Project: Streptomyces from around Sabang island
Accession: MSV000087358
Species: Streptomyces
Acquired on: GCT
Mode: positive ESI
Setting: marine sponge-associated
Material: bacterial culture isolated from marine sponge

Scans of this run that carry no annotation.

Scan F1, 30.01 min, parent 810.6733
794.6480 100
433.3407 95
289.2382 79
793.6458 77
361.2949 70
396.8625 57
434.3651 55
795.6255 51
255.2343 47
290.2524 47
283.2900 46
795.3536 46
284.2915 44
309.2803 43

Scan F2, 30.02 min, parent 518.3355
518.3319 100
516.3230 58
98.0926 10
488.2900 7
490.2973 6
515.3531 6
392.2892 5
270.0740 4
428.2643 4
288.0844 3

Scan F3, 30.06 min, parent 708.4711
708.4660 100
163.0789 4
691.4351 3
91.0478 2
291.2283 2
299.2544 2
335.2522 2
357.1437 2
706.4858 2
117.0686 2
295.1526 1
339.1844 1
311.2885 1
296.1563 1

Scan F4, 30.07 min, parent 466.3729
357.1416 100
449.3502 98
103.0421 59
464.2805 50
281.2481 47
133.0857 44
295.2573 40
464.4243 37
431.3382 34
451.3496 32
450.3379 28
130.1571 26
403.3022 26
279.2168 26

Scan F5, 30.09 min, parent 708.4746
708.4646 100
163.0783 6
91.0502 3
691.4405 3
295.1524 2
121.0644 2
117.0659 2
335.2559 1
291.2320 1
357.1512 1
706.4871 1
339.1765 1
692.4496 1
309.2723 1

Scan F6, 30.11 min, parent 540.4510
327.2002 100
538.5859 23
328.2039 19
537.4770 6
283.1873 6
133.0924 4
292.0514 4
305.2369 4

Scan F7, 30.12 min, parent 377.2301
156.1386 100
105.0295 45
343.2713 34
363.3118 29
375.2661 23
295.2450 19
359.2544 18
375.3884 17
333.2427 16
290.0331 14
106.0662 14
358.8905 14
292.2190 14
265.2522 14

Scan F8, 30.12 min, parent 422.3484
420.3504 100
405.3237 98
363.2992 84
107.0806 77
407.3212 72
105.0628 55
198.8192 55
377.2321 55
101.0796 53
316.2460 52
133.0749 50
387.3016 50
335.1429 47
347.2640 46

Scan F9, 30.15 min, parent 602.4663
585.4335 100
311.1832 98
305.2472 92
451.3402 69
335.2560 41
586.4387 33
345.2748 31
325.2037 24
312.1895 24
291.2290 17
293.1812 16
452.3452 16
267.1643 15
306.2536 15

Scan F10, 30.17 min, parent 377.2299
156.1348 100
363.2986 48
375.2514 45
336.2589 42
290.2044 34
103.0354 30
156.1986 29
248.1293 29
344.3348 28
322.2676 26
324.1767 26
353.1434 26
250.0999 23
366.0955 23

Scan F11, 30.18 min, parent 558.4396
541.4059 100
349.2679 70
305.2468 49
291.2300 44
542.4086 44
558.4366 42
261.2177 42
556.5552 36
267.1646 31
357.0589 29
325.1979 26
350.2752 26
301.2480 24
407.3006 23

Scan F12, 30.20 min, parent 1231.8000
1214.7604 100
1215.7654 71
1216.7682 29
1196.7424 12
1197.7507 9
1217.7684 9
837.4703 7
725.4767 6
419.2429 5
454.2601 5
796.5239 4
690.3987 4
594.3825 4
707.4706 4

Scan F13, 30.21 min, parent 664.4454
664.4393 100
91.0497 8
291.2268 8
163.0772 5
355.2646 4
415.3117 3
335.2467 2
521.2770 2
295.1647 2
648.4186 2
335.1720 2
292.2329 2
109.0938 2
529.3616 2

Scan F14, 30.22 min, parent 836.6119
836.6041 100
820.5877 40
570.4163 30
569.4062 25
291.2223 18
131.0686 17
571.4165 15
628.4402 15
335.2536 15
819.6096 15
332.2795 14
748.6022 12
440.1183 12
101.0571 11

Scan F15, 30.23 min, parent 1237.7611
1237.7438 100
1216.7755 8
1217.7598 7
1218.7700 5
595.3718 2
614.4108 2
378.3048 2
1181.7494 2
644.9410 2
812.5611 2
602.3227 1
1201.6793 1
676.3608 1
1199.7721 1

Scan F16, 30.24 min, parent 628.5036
611.4686 100
628.4954 88
612.4747 37
415.2542 20
329.3012 14
285.2786 13
613.4737 9
309.1856 6
353.2166 5
523.4149 4
567.4475 4

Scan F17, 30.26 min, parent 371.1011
369.4236 100
369.2960 51
106.0895 49
311.2934 47
356.2684 26
355.0756 25
324.3087 18
268.9776 15
368.4210 15
287.0160 12
352.2927 10
354.3119 10
285.0068 10
286.1578 9

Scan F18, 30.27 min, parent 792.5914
605.5466 100
606.5480 22
526.3895 11
607.5338 10
776.5571 9
584.3979 9
775.5508 9
443.2527 8
261.2172 7
583.4017 7
525.3715 7
399.2167 6
133.0863 5
423.3025 4

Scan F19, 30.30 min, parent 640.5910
640.5855 100
283.2617 57
284.2625 11
311.2906 6
623.4956 3
638.5029 3

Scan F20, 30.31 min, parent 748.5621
481.3481 100
746.5528 99
731.5170 95
539.3930 86
540.3936 82
399.2346 77
261.2142 62
745.5514 54
121.0720 43
732.5565 41
733.5502 35
355.2096 34
91.0493 34
598.4473 34

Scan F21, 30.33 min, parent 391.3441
251.0394 100
277.0735 89
259.2179 80
378.2219 71
91.0522 70
95.0304 66
320.2326 63
104.0520 60
95.0846 57
149.0217 54
329.1905 54
329.3043 54
101.0622 49
305.1774 47

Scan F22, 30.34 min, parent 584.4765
567.4429 100
584.4717 47
568.4482 30
371.2265 28
285.2758 16
329.3029 15
569.4461 7
133.0862 6
372.2280 5
327.2008 5
479.4004 4

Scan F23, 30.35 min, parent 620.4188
620.4142 100
163.0738 11
291.2278 9
295.1487 6
91.0499 6
335.2578 6
477.2519 5
603.3875 4
485.3497 3
119.0812 3
121.0637 3
617.4521 2
618.4559 2
441.3413 2

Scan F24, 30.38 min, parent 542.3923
283.2603 100
327.1968 95
335.2531 82
539.5911 55
540.5810 48
540.4026 36
292.0564 33
409.3266 28
121.0624 26
291.2316 23
426.1135 20
527.3936 20
267.1563 19
328.2094 18

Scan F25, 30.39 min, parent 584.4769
567.4452 100
584.4693 53
568.4509 35
371.2275 27
329.3016 20
285.2778 17
569.4492 7
523.4200 6
327.1947 5
372.2297 5
330.3078 5
133.0847 4
309.1871 4

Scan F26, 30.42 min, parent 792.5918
792.5804 100
605.5455 36
525.3741 19
526.3816 17
606.5516 14
583.4290 12
483.3441 8
291.2256 6
399.2370 6
584.4111 6
776.5556 6
121.0609 5
775.5461 5
409.3287 5

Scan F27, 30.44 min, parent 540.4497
523.4182 100
327.2005 37
524.4224 27
540.4471 17
285.2760 17
329.3044 17
133.0846 11
538.5876 8
525.4202 7
283.1729 6
479.3952 6
328.2034 5
435.3651 5

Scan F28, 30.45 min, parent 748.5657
748.5547 100
539.3967 23
481.3503 16
731.5263 15
305.2459 11
746.5546 8
732.5375 8
745.5672 7
261.2188 7
540.3923 6
335.2570 6
482.3472 4
291.2230 4
355.2191 4

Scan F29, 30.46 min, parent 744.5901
379.3000 100
731.5271 83
481.3464 65
539.3871 48
273.2407 43
279.1761 36
727.5558 36
291.2379 30
419.3349 29
355.2064 28
361.3018 28
399.2409 24
729.5708 22
117.0966 21

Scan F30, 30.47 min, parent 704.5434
495.3654 100
687.4971 79
688.4985 65
702.5170 61
349.2710 59
355.2076 46
369.3688 41
291.2357 40
496.3702 37
311.3336 37
437.3260 35
553.3959 33
427.4043 30
311.1873 27

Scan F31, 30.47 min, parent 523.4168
520.5806 100
521.5807 62
357.2812 39
358.2845 18
521.1797 13
327.2034 10
288.0858 10
270.3080 9
101.0739 8
283.2588 8
357.1418 7
339.2701 7
289.0824 7
296.3316 6

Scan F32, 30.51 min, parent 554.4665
287.2538 100
537.4341 38
552.6031 31
291.2316 25
288.2536 17
551.6211 17
355.0664 17
538.4375 15
541.3994 13
345.2968 13
371.2237 12
357.1483 11
119.0827 8
91.0497 7

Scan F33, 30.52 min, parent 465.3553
465.3533 100
338.3399 16
339.3451 5
256.2635 1
463.3525 1
447.3972 1

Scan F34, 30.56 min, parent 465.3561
465.3513 100
338.3413 19
339.3465 5
463.3663 2
451.3597 1
283.1629 1

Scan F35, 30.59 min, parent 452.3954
435.3649 100
436.3701 24
133.0847 12
285.2783 12
391.3412 10
329.3018 9

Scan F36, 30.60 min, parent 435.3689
366.3045 100
278.2133 57
433.3483 42
417.3271 37
296.2220 25
367.3112 24
385.3166 21
109.0980 19
313.2771 18
277.2151 18
107.0878 17
398.2982 16
106.0705 16
134.0849 15

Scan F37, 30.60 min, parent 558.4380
291.2303 100
349.2696 27
292.2350 26
541.4130 24
305.2448 12
281.1754 11
542.4117 8
350.2795 8
558.4371 6
267.1535 6
107.0545 6
105.0615 5
121.0607 5
261.2229 5

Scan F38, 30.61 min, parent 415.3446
413.3233 100
295.2224 17
302.0965 12
277.2139 11
365.3002 9
379.3111 6
278.2194 5
357.1426 5

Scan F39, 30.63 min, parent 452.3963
435.3665 100
436.3696 25
133.0836 17
285.2803 11
391.3386 7
329.3037 7
437.3688 5

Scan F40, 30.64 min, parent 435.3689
435.3629 100
433.3495 66
366.3018 22
417.3502 20
385.3164 19
278.2183 17
399.3149 17
295.2148 16
392.3422 16
105.0685 15
420.3317 14
279.2236 12
393.2907 10
102.1180 10

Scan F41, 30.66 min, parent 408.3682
391.3396 100
392.3434 21
133.0855 18
285.2773 6
393.3478 4

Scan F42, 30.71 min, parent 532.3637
91.0509 100
291.2307 79
532.3573 72
389.1911 48
163.0769 47
271.1493 40
117.0675 21
530.4715 19
357.1458 16
292.2361 14
397.2839 13
515.3309 12
92.0591 11
121.0711 11

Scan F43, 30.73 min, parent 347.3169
116.0477 100
133.0798 43
331.2811 40
151.1077 38
89.0530 27
128.0673 27
100.0894 21
310.2172 19
318.2090 19
260.1675 19
281.1993 18
301.1917 18
267.1710 17
295.2192 17

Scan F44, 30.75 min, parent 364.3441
347.3146 100
151.0963 31
133.0844 21
348.3161 21
285.2777 7
107.0664 5

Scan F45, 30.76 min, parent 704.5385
687.5029 100
311.1837 99
495.3685 95
437.3236 88
291.2293 55
496.3694 46
688.5151 44
355.2172 37
331.2617 35
293.1746 29
702.5408 27
349.2719 24
438.3217 22
369.3695 19

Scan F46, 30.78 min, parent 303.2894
102.1243 100
96.0653 93
107.0752 88
287.2007 81
301.1411 81
91.0443 77
271.2263 72
301.2321 49
166.9041 30

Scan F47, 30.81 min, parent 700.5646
700.5543 100
687.4991 40
495.3669 31
311.1809 29
437.3262 29
683.5178 27
375.3043 26
331.2587 20
335.2749 17
355.2097 16
698.5107 15
317.2686 14
291.2355 13
684.5219 12

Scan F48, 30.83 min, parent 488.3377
91.0499 100
474.3116 71
418.2471 63
362.1867 59
345.1663 58
486.3801 33
337.2594 31
163.0784 28
473.3872 23
431.3889 21
92.0531 18
93.0560 16
445.3539 16
119.0777 15

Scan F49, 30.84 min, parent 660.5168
311.1802 100
643.4741 60
451.3465 53
305.2487 49
644.4783 38
452.3343 22
345.2795 19
509.3791 18
645.4891 18
510.3668 17
346.2746 17
658.4968 16
459.2868 15
369.2272 15

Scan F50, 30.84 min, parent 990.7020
990.6982 100
101.0549 30
115.0716 13
357.1403 10
102.0582 9
97.0666 6
768.6818 6
271.1309 6
813.2449 5
118.1121 5
423.3315 5
107.0830 5
357.3000 5
719.5506 5

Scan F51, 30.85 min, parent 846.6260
283.2617 100
284.2623 59
409.3136 48
473.1046 48
375.2766 44
288.2096 38
445.1119 37
652.5905 36
89.0576 36
517.2938 36
472.1131 35
398.1429 34
471.3336 34
403.8682 34

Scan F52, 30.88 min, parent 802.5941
283.2616 100
802.5930 53
284.2635 26
786.5586 18
785.5611 9
285.2710 6
273.2258 6
537.4860 5
357.2748 5
788.5656 4

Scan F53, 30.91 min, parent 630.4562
630.4578 100
129.0905 18
357.1505 14
415.2542 14
628.5024 14
469.3440 12
416.2625 10
593.4104 7
359.1908 7
613.4183 7
441.3270 7
487.3002 6
284.2675 6
283.2661 6

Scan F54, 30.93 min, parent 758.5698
283.2617 100
758.5656 90
741.5456 24
284.2674 23
742.5610 13
311.3102 8
415.3392 8
369.3697 7
743.5737 6
133.0835 6
357.1353 5
327.2910 4

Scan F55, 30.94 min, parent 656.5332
637.3444 100
656.5270 73
654.5985 51
638.3361 41
273.2417 37
639.4887 33
331.2766 32
643.4781 23
639.3623 21
451.3543 19
311.1846 19
459.2805 15
291.2427 14
297.1343 13

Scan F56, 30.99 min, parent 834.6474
818.6127 100
385.2707 57
311.2975 52
313.2146 49
819.6227 42
817.6130 39
269.2201 36
530.3829 35
457.3368 33
602.4495 32
295.1953 31
601.4583 31
314.2161 29
386.2675 27

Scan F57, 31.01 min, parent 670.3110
653.2800 100
654.2827 39
655.2819 14
597.2153 10
353.0000 10
409.0640 6
99.0244 6

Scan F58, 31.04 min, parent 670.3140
653.2811 100
654.2829 29
352.9964 10
99.0223 10
597.2184 9
655.2851 8
409.0603 7
653.5034 6
329.1015 4
541.1609 4

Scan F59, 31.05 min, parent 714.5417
283.2615 100
714.5405 62
697.5132 21
284.2658 20
698.5206 11
675.2575 9
437.3223 4
699.5229 4

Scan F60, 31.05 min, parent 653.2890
273.2354 100
651.4237 76
639.4968 59
309.2699 53
389.3328 42
637.3348 39
369.2732 32
331.2932 31
597.2184 25
651.6478 24
291.2603 23
650.6392 23
117.0828 21
297.2748 18

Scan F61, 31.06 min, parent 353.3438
95.0784 100
335.2730 55
317.2863 50
259.1198 46
266.1820 45
275.2541 43
277.2178 40
295.1523 38
291.1330 35
295.2173 34
324.3265 33
293.0955 32
284.1752 31
111.1353 30

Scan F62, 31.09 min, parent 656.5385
273.2401 100
639.4974 93
331.2755 91
643.4765 71
451.3378 65
291.2404 47
459.2732 45
654.5920 42
389.3205 38
274.2451 37
305.2435 35
393.2903 31
410.3239 29
640.5145 28

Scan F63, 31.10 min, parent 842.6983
103.0705 100
423.3195 65
369.3733 58
283.2607 51
355.2502 48
411.2581 45
296.0786 43
297.1846 41
311.2883 39
459.2749 39
664.6319 36
481.3760 34
482.8124 34
614.3579 34

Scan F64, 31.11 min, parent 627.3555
627.3568 100
283.2646 15
469.3518 14
415.2542 14
625.5601 13
483.3621 12
624.3778 11
611.4880 11
609.5178 10
624.6203 9
343.2151 8
349.2619 7
416.2484 7
592.4050 7

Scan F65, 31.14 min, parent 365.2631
365.2650 100
363.2892 20
349.2912 13
137.1699 6
109.0943 5
277.2408 5
279.1907 5
93.0714 5
347.3239 4
148.1186 4
332.2520 4
321.2621 4
329.3348 4
279.0921 4

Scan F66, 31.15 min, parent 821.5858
509.3745 100
355.1386 99
805.5605 82
309.2822 77
299.7503 76
414.4886 74
407.8424 71
174.0585 70
523.3908 67
274.1904 66
312.3200 66
789.5837 66
423.2940 65
457.3995 65

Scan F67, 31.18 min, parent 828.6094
309.2811 100
439.1318 47
310.2791 41
828.6150 35
410.3416 8
355.0663 8
497.3159 8
732.5408 8
582.6608 7
811.5510 7
381.2724 7
411.3661 7
652.5632 7
440.1418 6

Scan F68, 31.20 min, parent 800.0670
393.2060 100
785.5756 82
341.3342 63
313.2987 56
369.3579 51
117.0888 44
415.1734 42
409.3250 39
307.2737 34
415.2897 34
116.0565 33
511.4184 32
95.0793 31
296.2224 31

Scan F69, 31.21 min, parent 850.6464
291.2262 100
526.3731 79
811.8691 79
804.3362 75
382.8378 69
337.1817 66
353.7307 66
475.4341 63
585.4193 61
396.2460 58
459.3810 58
756.2772 55
309.2946 54
423.3407 53

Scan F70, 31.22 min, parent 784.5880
309.2793 100
784.5829 82
310.2855 34
767.5309 17
768.5581 11
341.3460 9
769.5673 8
397.2470 7
99.0384 6
383.3102 6
473.1368 5
425.2295 5
357.2781 5
355.1554 5

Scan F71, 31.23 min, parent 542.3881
371.2930 100
372.2992 19
129.0894 12
373.2913 8
339.2667 8
107.0869 7
95.0802 6
426.1075 6
301.2391 5
327.1989 5
109.0943 5
105.0651 5
357.2749 4

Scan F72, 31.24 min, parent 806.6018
806.6036 100
341.3411 37
423.3039 30
305.2433 27
270.7066 24
790.5964 22
375.2835 22
353.8074 21
357.1505 19
481.3434 19
482.3500 18
595.4280 17
291.2392 17
299.7209 17

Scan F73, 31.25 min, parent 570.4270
101.0570 100
567.6304 96
371.2321 57
305.2465 51
568.5887 44
291.2226 25
553.4283 24
555.4312 24
383.2562 18
96.0800 18
349.2551 16
327.1721 16
567.3463 16
423.3241 15

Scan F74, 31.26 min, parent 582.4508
283.2611 100
284.2638 19
565.4275 10

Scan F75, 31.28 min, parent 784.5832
309.2758 100
784.5747 73
310.2788 38
767.5494 29
768.5626 11
95.0816 6
311.3187 6
769.5599 6
353.2999 5
354.2929 4
769.7643 4
369.3711 4

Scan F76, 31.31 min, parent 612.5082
355.0709 100
291.2252 70
357.0697 64
612.5061 63
287.2587 62
356.0714 41
610.1875 34
595.4782 28
415.2405 25
597.4371 25
382.3955 21
371.2247 20
610.5466 19
599.4567 19

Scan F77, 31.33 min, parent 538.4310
283.2621 100
284.2647 19
536.6031 12
521.5125 4

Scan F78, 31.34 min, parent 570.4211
101.0580 100
305.2505 50
371.2219 43
568.6041 34
553.4223 22
291.2325 19
567.6149 15
437.4033 13
555.4335 13
425.3208 12
556.4213 12
281.1803 11
315.2973 10
358.1329 10

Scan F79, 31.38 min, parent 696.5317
309.2787 100
696.5253 46
310.2791 26
679.4969 23
680.5021 9
311.2906 5

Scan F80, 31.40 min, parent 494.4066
283.2624 100
284.2622 13

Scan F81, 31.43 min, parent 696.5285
309.2768 100
696.5230 43
310.2818 19
679.4949 19
680.4899 9

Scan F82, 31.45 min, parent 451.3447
283.2616 100
451.3418 37
284.2666 26
449.3743 5

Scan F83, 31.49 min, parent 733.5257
733.5264 100
731.5612 30
357.3326 24
313.3146 18
725.0057 17
309.1975 16
369.3714 15
133.0821 15
725.5143 15
130.1534 14
117.0885 12
730.5664 12
311.3216 10
341.3305 10

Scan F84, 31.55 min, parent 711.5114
313.3029 100
341.7760 95
697.5609 95
649.4406 80
357.3357 79
437.3200 79
709.4960 66
397.2502 64
309.1881 64
417.3703 61
363.7942 56
650.4431 55
703.5070 52
353.2179 51

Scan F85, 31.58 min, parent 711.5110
697.5508 100
703.5002 96
417.3762 95
711.5079 84
357.3330 83
313.3038 78
363.7837 67
295.6906 48
702.9982 47
317.6958 46
117.0929 38
319.7592 38
709.4821 37
628.4625 36

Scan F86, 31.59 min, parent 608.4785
309.2782 100
310.2820 21
591.4439 16
606.4390 7
592.4457 6

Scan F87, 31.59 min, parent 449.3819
449.3823 100
447.3545 58
283.2593 46
284.2603 17
417.3343 12
399.3185 10
435.3470 9
364.2095 7
270.2041 7
319.2450 6
124.0757 6
107.0832 6
119.0787 5
362.2751 5

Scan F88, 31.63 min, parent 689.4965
689.5023 100
313.3074 62
635.4079 58
687.5410 54
680.9646 47
357.3403 40
117.0861 39
686.5289 35
341.7758 28
341.3424 28
670.5110 28
133.0775 26
460.2850 25
265.1688 24

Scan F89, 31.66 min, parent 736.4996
736.5019 100
309.2735 28
733.5323 14
341.3419 10
733.8438 9
734.5316 9
311.3262 9
556.4639 7
283.3054 6
393.3504 6
517.3647 6
305.2187 6
91.0495 5
307.2633 5

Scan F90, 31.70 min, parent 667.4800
311.2918 100
309.2802 97
310.2807 79
283.2611 76
665.5386 48
653.5304 32
527.3952 32
664.5685 31
313.3127 23
367.3604 22
133.0813 18
311.1912 16
312.2871 15
357.3437 15

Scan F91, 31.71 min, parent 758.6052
741.5773 100
369.3817 79
375.3106 58
273.2384 53
291.2238 52
293.1767 52
311.3346 52
437.3199 50
341.3284 49
742.5736 48
423.3025 47
261.2249 46
335.2566 43
411.3560 43
